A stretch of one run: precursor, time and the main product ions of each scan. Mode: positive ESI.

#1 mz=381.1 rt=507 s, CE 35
strong (>30%): 312.0 313.0
medium (5-30%): 201.1 362.9
weak (<5%): 219.1

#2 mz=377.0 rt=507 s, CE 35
strong (>30%): 308.0 308.9

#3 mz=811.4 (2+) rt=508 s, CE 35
strong (>30%): 680.4 736.8
medium (5-30%): 666.2 722.9 737.5 788.4 789.1 794.0 1065.5 1066.4 1164.5 1165.6 1166.6 1222.0 1222.7
weak (<5%): 728.2

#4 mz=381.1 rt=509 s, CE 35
strong (>30%): 312.9
medium (5-30%): 201.1 311.9 362.9

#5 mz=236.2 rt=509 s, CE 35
strong (>30%): 86.3
medium (5-30%): 87.3 166.1

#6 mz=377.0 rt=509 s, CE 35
strong (>30%): 309.0
medium (5-30%): 308.0

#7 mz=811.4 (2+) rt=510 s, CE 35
strong (>30%): 680.6 736.7 737.4
medium (5-30%): 666.5 680.0 723.0 727.8 788.5 793.6 1066.5 1164.5 1165.5 1166.5 1222.6
weak (<5%): 665.8 728.5 1065.5

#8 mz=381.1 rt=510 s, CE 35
strong (>30%): 312.0 313.0
medium (5-30%): 363.0

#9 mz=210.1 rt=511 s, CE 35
strong (>30%): 192.9
medium (5-30%): 175.0

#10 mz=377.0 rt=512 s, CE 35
strong (>30%): 308.0 309.0

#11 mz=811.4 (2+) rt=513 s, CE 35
strong (>30%): 680.4 737.1
medium (5-30%): 666.3 722.8 736.4 788.4 793.6 1066.5 1164.5 1165.6 1166.5 1222.5
weak (<5%): 681.4

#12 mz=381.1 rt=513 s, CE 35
strong (>30%): 312.0 313.0
medium (5-30%): 363.1

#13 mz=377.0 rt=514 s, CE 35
strong (>30%): 308.1 309.0

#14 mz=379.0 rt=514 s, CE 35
strong (>30%): 310.2 311.0

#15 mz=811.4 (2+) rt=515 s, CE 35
strong (>30%): 680.3 736.8
medium (5-30%): 666.2 722.8 728.0 737.4 788.4 793.5 1065.5 1066.5 1164.8 1165.6 1166.5 1222.6
weak (<5%): 667.1 1221.5

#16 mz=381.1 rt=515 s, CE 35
strong (>30%): 312.0 313.0

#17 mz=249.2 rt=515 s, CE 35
strong (>30%): 173.1
medium (5-30%): 86.2 114.3 115.1 117.1 175.2 231.1
weak (<5%): 132.2 189.2 193.3

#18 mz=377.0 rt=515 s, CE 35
strong (>30%): 308.0 309.0

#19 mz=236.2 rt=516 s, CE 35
strong (>30%): 86.3
medium (5-30%): 87.3 166.2

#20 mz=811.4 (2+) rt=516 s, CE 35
strong (>30%): 680.2 736.7 737.4
medium (5-30%): 666.2 681.1 722.9 727.8 788.3 788.9 793.6 1065.5 1066.5 1164.5 1165.5 1166.5 1221.6 1222.5
weak (<5%): 667.0 728.6 995.5

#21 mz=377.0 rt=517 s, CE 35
strong (>30%): 308.0 309.1

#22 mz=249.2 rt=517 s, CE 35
strong (>30%): 173.1
medium (5-30%): 101.1 114.6 115.3 117.2 175.1 231.2
weak (<5%): 189.3

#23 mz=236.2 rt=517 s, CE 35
strong (>30%): 86.3
medium (5-30%): 87.3 166.2

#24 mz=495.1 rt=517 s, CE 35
strong (>30%): 163.2 277.3 303.3 318.9 332.7 360.9 378.3 390.8 439.4
medium (5-30%): 221.5 301.6 336.5 345.1 348.9 372.1 382.4 404.5 405.8 414.6 435.1 450.4 452.3

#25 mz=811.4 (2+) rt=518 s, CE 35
strong (>30%): 680.5 736.8 788.5
medium (5-30%): 666.2 679.9 722.7 727.9 737.5 793.7 1065.4 1066.4 1164.5 1165.5 1166.4 1222.6
weak (<5%): 667.0 995.5

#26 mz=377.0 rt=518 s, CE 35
strong (>30%): 308.0 309.0

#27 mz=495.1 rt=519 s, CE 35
strong (>30%): 303.3 318.9 327.6 333.1 347.1 349.2 362.3 365.1 404.8 426.1 435.0 476.9
medium (5-30%): 191.3 233.3 245.2 301.2 360.8 380.1 386.8 390.8 397.0 452.3

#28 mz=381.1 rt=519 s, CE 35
strong (>30%): 311.9 313.0
medium (5-30%): 362.9

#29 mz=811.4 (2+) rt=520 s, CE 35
strong (>30%): 680.4 736.9
medium (5-30%): 666.1 722.9 738.0 788.5 1066.6 1164.6 1165.5 1222.6
weak (<5%): 793.5 1065.7

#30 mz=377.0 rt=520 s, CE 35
strong (>30%): 308.0 309.0

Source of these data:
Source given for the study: Spinacia oleracea
Acquired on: LTQ-FT (Thermo Fisher Scientific)
Sample: organism: Spinacia oleracea; tissue: leaf; cultivar: Nihon
Study: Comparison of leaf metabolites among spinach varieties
